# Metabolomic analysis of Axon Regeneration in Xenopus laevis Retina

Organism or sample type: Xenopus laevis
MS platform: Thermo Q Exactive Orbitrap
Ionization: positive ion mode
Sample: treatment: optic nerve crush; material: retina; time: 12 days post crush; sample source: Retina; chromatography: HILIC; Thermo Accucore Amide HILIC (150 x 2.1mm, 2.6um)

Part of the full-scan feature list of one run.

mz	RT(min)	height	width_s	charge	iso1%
103.9556	5.35	4.4e5	4	-	-
313.1977	5.35	4.4e5	4	1	17
164.0065	5.35	4.0e5	4	-	-
106.0395	5.35	3.9e5	19	-	-
256.2992	5.35	3.7e5	4	-	-
121.9744	5.35	3.3e5	7	-	-
173.0294	5.35	2.9e5	18	-	-
204.2197	5.35	2.7e5	6	-	-
271.1508	5.35	2.7e5	4	-	-
261.1302	5.35	2.5e5	5	-	-
75.0940	5.35	2.5e5	18	-	-
213.1092	5.35	2.5e5	6	-	-
376.9410	5.35	2.4e5	18	-	-
362.9253	5.35	2.1e5	17	-	-
105.9538	5.35	2.0e5	4	-	-
331.2081	5.35	2.0e5	4	-	-
341.2653	5.35	1.9e5	5	-	-
187.0937	5.35	1.8e5	10	-	-
245.0989	5.35	1.8e5	4	-	-
164.1278	5.35	1.6e5	8	-	-
304.2991	5.35	1.6e5	12	-	-
257.1352	5.35	1.5e5	14	-	-
327.2496	5.35	1.4e5	5	-	-
425.2862	5.35	1.4e5	6	-	-
146.0686	5.35	1.3e5	21	-	-
298.3097	5.35	1.3e5	12	-	-
150.9975	5.35	1.3e5	9	-	-
245.1353	5.35	1.2e5	7	-	-
355.2809	5.35	1.2e5	4	-	-
301.1613	5.35	1.2e5	4	-	-
146.1649	5.35	1.2e5	7	-	-
229.1405	5.35	1.2e5	5	-	-
318.2914	5.35	1.1e5	12	-	-
194.1284	5.35	1.1e5	12	-	-
300.3253	5.35	1.1e5	7	-	-
145.9789	5.35	1.1e5	6	-	-
231.1198	5.35	1.1e5	6	-	-
215.0886	5.35	1.1e5	6	-	-
305.1562	5.35	1.0e5	6	-	-
310.1416	5.35	1.0e5	9	-	-
